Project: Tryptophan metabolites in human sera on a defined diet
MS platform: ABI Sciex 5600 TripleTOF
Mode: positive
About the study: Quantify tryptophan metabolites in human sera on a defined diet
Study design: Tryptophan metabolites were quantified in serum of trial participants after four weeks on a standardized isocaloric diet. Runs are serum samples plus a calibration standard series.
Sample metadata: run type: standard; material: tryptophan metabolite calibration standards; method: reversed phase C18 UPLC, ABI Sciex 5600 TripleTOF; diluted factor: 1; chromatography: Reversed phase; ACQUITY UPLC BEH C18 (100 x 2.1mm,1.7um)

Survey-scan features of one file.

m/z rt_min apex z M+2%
271.188 14.87 8.4e1 - -
223.196 14.87 8.3e1 - -
356.339 14.87 7.9e1 - -
291.197 14.87 7.8e1 - -
110.019 14.87 5.3e1 - -
442.359 14.91 1.7e2 - -
461.394 14.91 1.3e2 - -
307.265 14.91 1.2e2 - -
326.419 14.91 9.8e1 - -
153.072 14.91 9.2e1 - -
262.183 14.91 6.2e1 - -
315.213 14.95 1.7e2 - -
235.197 14.95 1.5e2 - -
393.261 14.95 1.3e2 - -
297.277 14.95 9.7e1 - -
313.185 14.99 1.7e2 - -
271.147 14.99 1.4e2 - -
107.059 14.99 1.1e2 - -
395.384 14.99 9.6e1 - -
359.360 14.99 9.4e1 - -
357.193 14.99 8.5e1 - -
57.938 14.99 5.5e1 - -
253.171 15.03 2.1e2 - -
327.214 15.03 1.0e2 - -
167.123 15.03 8.3e1 - -
81.076 15.03 8.2e1 - -
213.173 15.03 6.1e1 - -
241.135 15.07 9.9e1 - -
327.183 15.07 8.8e1 - -
61.011 15.07 7.5e1 - -
235.161 15.07 5.9e1 - -
371.364 15.10 2.1e2 - -
309.170 15.10 1.6e2 - -
341.350 15.10 1.2e2 - -
177.074 15.10 1.1e2 - -
291.267 15.10 6.3e1 - -
123.068 15.10 6.1e1 - -
56.015 15.10 5.8e1 - -
205.220 15.14 6.3e1 - -
201.096 15.26 2.0e2 - -
323.186 15.26 1.9e2 - -
331.268 15.26 1.9e2 - -
355.152 15.26 1.5e2 - -
258.129 15.26 1.5e2 - -
313.310 15.26 1.4e2 - -
278.245 15.26 1.4e2 - -
489.428 15.26 1.3e2 - -
314.185 15.26 1.3e2 - -
200.096 15.26 1.1e2 - -
355.116 15.26 1.1e2 - -
235.125 15.26 1.1e2 - -
139.090 15.26 1.0e2 - -
283.149 15.26 7.9e1 - -
311.221 15.30 2.0e2 - -
125.106 15.30 1.4e2 - -
384.377 15.30 1.2e2 - -
487.422 15.30 1.1e2 - -
227.227 15.30 1.1e2 - -
355.333 15.30 1.1e2 - -
271.297 15.30 1.0e2 - -
332.158 15.30 9.7e1 - -
144.997 15.30 9.2e1 - -
183.124 15.30 8.5e1 - -
151.091 15.30 8.5e1 - -
123.127 15.30 8.1e1 - -
215.151 15.33 2.4e2 - -
237.139 15.33 2.4e2 - -
323.295 15.33 2.3e2 - -
291.192 15.33 2.3e2 - -
164.161 15.33 2.1e2 - -
367.349 15.33 2.0e2 - -
247.271 15.33 1.9e2 - -
241.281 15.33 1.9e2 - -
266.204 15.33 1.8e2 - -
179.127 15.33 1.8e2 - -
371.210 15.33 1.6e2 - -
268.137 15.33 1.4e2 - -
209.104 15.33 1.3e2 - -
138.141 15.33 1.3e2 - -
269.168 15.33 1.3e2 - -
442.357 15.33 1.3e2 - -
137.078 15.33 1.3e2 - -
285.167 15.33 1.2e2 - -
127.972 15.33 1.2e2 - -
215.113 15.33 1.2e2 - -
141.997 15.33 1.2e2 - -
243.913 15.33 1.2e2 - -
130.978 15.33 1.1e2 - -
145.137 15.33 1.0e2 - -
245.109 15.33 1.0e2 - -
165.108 15.33 1.0e2 - -
186.242 15.33 1.0e2 - -
184.908 15.33 1.0e2 - -
167.162 15.33 9.7e1 - -
443.398 15.33 9.1e1 - -
155.122 15.33 8.6e1 - -
191.201 15.33 8.4e1 - -
223.091 15.33 8.2e1 - -
158.132 15.33 8.0e1 - -
90.984 15.33 6.7e1 - -
189.152 15.33 6.4e1 - -
87.070 15.33 6.2e1 - -
103.965 15.37 1.9e2 - -
92.044 15.37 1.7e2 - -
101.973 15.37 1.7e2 - -
123.093 15.37 1.6e2 - -
327.239 15.37 1.5e2 - -
253.210 15.37 1.5e2 - -
242.311 15.37 1.5e2 - -
81.057 15.37 1.5e2 - -
373.320 15.37 1.5e2 - -
191.126 15.37 1.4e2 - -
194.141 15.37 1.4e2 - -
178.179 15.37 1.3e2 - -
235.158 15.37 1.3e2 - -
85.001 15.37 1.2e2 - -
350.300 15.37 1.0e2 - -
203.079 15.37 9.3e1 - -
91.019 15.37 8.5e1 - -
84.952 15.37 8.5e1 - -
312.224 15.37 8.4e1 - -
166.009 15.37 8.4e1 - -
133.944 15.37 8.3e1 - -
149.110 15.37 7.9e1 - -
56.968 15.37 7.4e1 - -
111.091 15.37 7.3e1 - -
148.103 15.37 6.5e1 - -
237.177 15.41 1.6e2 - -
197.139 15.41 1.1e2 - -
424.329 15.45 1.3e2 - -
259.140 15.45 1.2e2 - -
280.135 15.45 6.0e1 - -
135.057 15.45 5.2e1 - -
207.198 15.49 1.1e2 - -
245.911 15.49 8.7e1 - -
363.298 15.49 8.6e1 - -
240.120 15.49 8.3e1 - -
211.133 15.53 1.5e2 - -
371.277 15.53 1.2e2 - -
207.159 15.53 1.0e2 - -
351.146 15.53 9.4e1 - -
102.963 15.53 8.0e1 - -
209.118 15.53 7.5e1 - -
168.091 15.56 9.5e1 - -
373.324 15.60 2.4e2 - -
113.143 15.60 2.4e2 - -
255.228 15.60 2.4e2 - -
275.197 15.60 2.2e2 - -
469.459 15.60 2.1e2 - -
265.141 15.60 1.9e2 - -
430.300 15.60 1.8e2 - -
218.136 15.60 1.8e2 - -
187.081 15.60 1.7e2 - -
393.263 15.60 1.6e2 - -
355.160 15.60 1.6e2 - -
226.978 15.60 1.5e2 - -
325.203 15.60 1.3e2 - -
351.222 15.60 1.3e2 - -
235.235 15.60 1.3e2 - -
242.148 15.60 1.2e2 - -
372.148 15.60 1.2e2 - -
351.295 15.60 1.2e2 - -
171.100 15.60 1.1e2 - -
277.175 15.60 1.1e2 - -
193.105 15.60 1.1e2 - -
133.114 15.60 1.1e2 - -
281.174 15.60 1.1e2 - -
269.283 15.60 1.0e2 - -
277.248 15.60 9.8e1 - -
399.271 15.60 9.7e1 - -
140.107 15.60 8.7e1 - -
172.117 15.60 8.4e1 - -
161.029 15.60 7.7e1 - -
117.946 15.60 6.9e1 - -
115.087 15.60 6.4e1 - -
295.188 15.64 2.2e2 - -
158.170 15.64 1.9e2 - -
273.200 15.64 1.9e2 - -
220.206 15.64 1.8e2 - -
182.982 15.64 1.7e2 - -
226.208 15.64 1.7e2 - -
253.246 15.64 1.6e2 - -
365.186 15.64 1.5e2 - -
193.180 15.64 1.5e2 - -
239.265 15.64 1.3e2 - -
221.142 15.64 1.3e2 - -
367.219 15.64 1.3e2 - -
255.261 15.64 1.3e2 - -
211.193 15.64 1.2e2 - -
196.127 15.64 1.2e2 - -
307.191 15.64 1.2e2 - -
153.107 15.64 1.2e2 - -
141.010 15.64 1.1e2 - -
192.160 15.64 1.1e2 - -
327.181 15.64 1.0e2 - -
185.114 15.64 8.5e1 - -
151.146 15.64 8.0e1 - -
427.303 15.68 2.2e2 - -
271.148 15.68 2.1e2 - -
442.362 15.68 1.9e2 - -
311.296 15.68 1.6e2 - -
267.156 15.68 1.4e2 - -
487.428 15.68 1.3e2 - -
235.232 15.68 1.3e2 - -
211.119 15.68 1.2e2 - -
125.103 15.68 1.2e2 - -
288.959 15.68 1.1e2 - -
229.242 15.68 1.1e2 - -
375.334 15.68 1.0e2 - -
283.151 15.68 1.0e2 - -
271.187 15.68 1.0e2 - -
297.170 15.68 9.6e1 - -
183.097 15.68 9.5e1 - -
311.226 15.68 8.4e1 - -
242.281 15.68 7.6e1 - -
177.110 15.68 6.5e1 - -
237.211 15.68 5.7e1 - -
83.066 15.76 6.3e1 - -
437.407 15.79 1.4e2 - -
293.172 15.79 1.1e2 - -
249.212 15.79 1.1e2 - -
171.163 15.79 8.6e1 - -
56.968 15.79 5.7e1 - -
268.135 15.83 1.3e2 - -
148.102 15.83 8.6e1 - -
489.422 15.87 2.0e2 - -
283.298 15.87 1.7e2 - -
204.160 15.87 1.2e2 - -
309.208 15.87 8.1e1 - -
151.144 15.87 7.3e1 - -
100.084 15.87 6.1e1 - -
229.169 15.87 5.7e1 - -
130.173 15.91 4.6e1 - -
163.130 15.99 1.5e2 - -
267.152 16.02 1.7e2 - -
113.046 16.02 1.5e2 - -
139.053 16.02 1.2e2 - -
245.128 16.02 1.2e2 - -
107.095 16.02 8.8e1 - -
97.073 16.02 8.8e1 - -
138.992 16.06 1.7e2 - -
94.073 16.06 1.5e2 - -
145.970 16.06 1.3e2 - -
275.198 16.06 1.2e2 - -
79.027 16.06 1.1e2 - -
61.011 16.06 1.1e2 - -
74.065 16.06 1.0e2 - -
85.001 16.06 1.0e2 - -
125.976 16.06 1.0e2 - -
57.056 16.06 9.9e1 - -
51.013 16.06 9.6e1 - -
215.116 16.06 9.5e1 - -
102.137 16.06 9.4e1 - -
240.225 16.06 9.3e1 - -
171.165 16.06 8.3e1 - -
140.106 16.06 8.0e1 - -
116.155 16.06 7.7e1 - -
56.015 16.06 7.5e1 - -
177.074 16.06 7.4e1 - -
161.031 16.06 7.3e1 - -
81.076 16.06 6.6e1 - -
57.938 16.06 6.3e1 - -
95.057 16.06 6.2e1 - -
64.009 16.06 5.5e1 - -
86.067 16.06 4.6e1 - -
136.075 16.10 2.3e2 - -
140.002 16.10 2.3e2 - -
213.136 16.10 2.3e2 - -
115.105 16.10 2.3e2 - -
405.326 16.10 2.3e2 - -
96.969 16.10 2.1e2 - -
226.206 16.10 2.1e2 - -
194.141 16.10 2.1e2 - -
234.119 16.10 2.1e2 - -
117.970 16.10 2.0e2 - -
103.965 16.10 2.0e2 - -
167.052 16.10 1.9e2 - -
193.144 16.10 1.9e2 - -
139.125 16.10 1.8e2 - -
255.262 16.10 1.8e2 - -
187.080 16.10 1.8e2 - -
140.083 16.10 1.7e2 - -
221.179 16.10 1.7e2 - -
262.177 16.10 1.7e2 - -
161.113 16.10 1.7e2 - -
251.157 16.10 1.6e2 - -
91.062 16.10 1.6e2 - -
363.122 16.10 1.6e2 - -
70.997 16.10 1.6e2 - -
109.111 16.10 1.6e2 - -
197.102 16.10 1.6e2 - -
211.133 16.10 1.6e2 - -
421.371 16.10 1.5e2 - -
200.117 16.10 1.5e2 - -
101.973 16.10 1.5e2 - -
151.128 16.10 1.4e2 - -
139.091 16.10 1.4e2 - -
102.964 16.10 1.4e2 - -
128.972 16.10 1.4e2 - -
99.958 16.10 1.4e2 - -
169.104 16.10 1.4e2 - -
91.513 16.10 1.4e2 - -
125.999 16.10 1.4e2 - -
133.944 16.10 1.3e2 - -
123.059 16.10 1.3e2 - -
137.128 16.10 1.3e2 - -
84.051 16.10 1.2e2 - -
144.012 16.10 1.2e2 - -
112.966 16.10 1.2e2 - -
84.952 16.10 1.2e2 - -
129.065 16.10 1.2e2 - -
351.224 16.10 1.1e2 - -
102.101 16.10 1.1e2 - -
199.191 16.10 1.1e2 - -
93.076 16.10 1.0e2 - -
181.143 16.10 1.0e2 - -
297.172 16.10 9.6e1 - -
117.081 16.10 9.1e1 - -
88.119 16.10 9.0e1 - -
239.176 16.10 7.8e1 - -
115.085 16.10 7.5e1 - -
131.131 16.10 7.5e1 - -
105.964 16.10 7.1e1 - -
155.124 16.10 7.0e1 - -
223.195 16.10 7.0e1 - -
120.092 16.10 5.6e1 - -
281.283 16.14 1.8e2 - -
437.402 16.14 1.5e2 - -
325.204 16.14 1.4e2 - -
113.143 16.14 1.4e2 - -
267.302 16.14 1.3e2 - -
268.137 16.14 1.3e2 - -
178.178 16.14 1.2e2 - -
123.093 16.14 1.1e2 - -
95.094 16.14 9.1e1 - -
154.106 16.14 8.5e1 - -
237.174 16.14 7.4e1 - -
186.242 16.14 7.3e1 - -
431.298 16.14 7.0e1 - -
138.142 16.14 6.7e1 - -
91.019 16.14 5.6e1 - -
383.345 16.22 1.8e2 - -
442.361 16.22 1.7e2 - -
420.372 16.22 1.2e2 - -
257.278 16.22 9.1e1 - -
316.219 16.22 9.0e1 - -
245.108 16.22 8.3e1 - -
372.149 16.22 7.6e1 - -
185.109 16.22 7.5e1 - -
307.190 16.25 1.8e2 - -
265.136 16.25 1.7e2 - -
178.143 16.25 1.7e2 - -
201.096 16.25 1.3e2 - -
327.118 16.25 1.3e2 - -
235.233 16.25 1.3e2 - -
166.008 16.25 1.1e2 - -
110.019 16.25 1.1e2 - -
225.141 16.25 1.1e2 - -
187.002 16.25 7.6e1 - -
99.053 16.25 6.1e1 - -
134.085 16.29 7.0e1 - -
141.997 16.33 7.5e1 - -
489.417 16.37 9.8e1 - -
249.144 16.37 9.6e1 - -
109.091 16.37 4.6e1 - -
128.972 16.45 1.4e2 - -
429.374 16.45 1.3e2 - -
171.097 16.45 1.3e2 - -
54.036 16.45 9.2e1 - -
277.174 16.45 8.8e1 - -
137.073 16.45 7.6e1 - -
157.139 16.45 6.8e1 - -
365.236 16.45 6.3e1 - -
332.158 16.45 5.9e1 - -
113.976 16.45 4.9e1 - -
253.173 16.52 1.3e2 - -
355.156 16.52 1.1e2 - -
197.140 16.52 1.1e2 - -
331.250 16.52 9.8e1 - -
321.280 16.52 9.7e1 - -
461.390 16.52 8.0e1 - -
384.374 16.52 7.9e1 - -
143.121 16.52 6.5e1 - -
343.212 16.52 6.3e1 - -
367.343 16.56 1.3e2 - -
271.148 16.56 1.3e2 - -
226.978 16.56 1.2e2 - -
420.376 16.56 1.2e2 - -
329.200 16.56 1.1e2 - -
311.222 16.56 9.9e1 - -
169.107 16.56 8.6e1 - -
372.149 16.56 7.6e1 - -
97.977 16.56 7.3e1 - -
137.110 16.56 6.9e1 - -
109.076 16.56 5.0e1 - -
115.086 16.56 4.6e1 - -
400.362 16.60 1.5e2 - -
135.940 16.60 4.9e1 - -
377.374 16.75 1.2e2 - -
239.174 16.75 1.0e2 - -
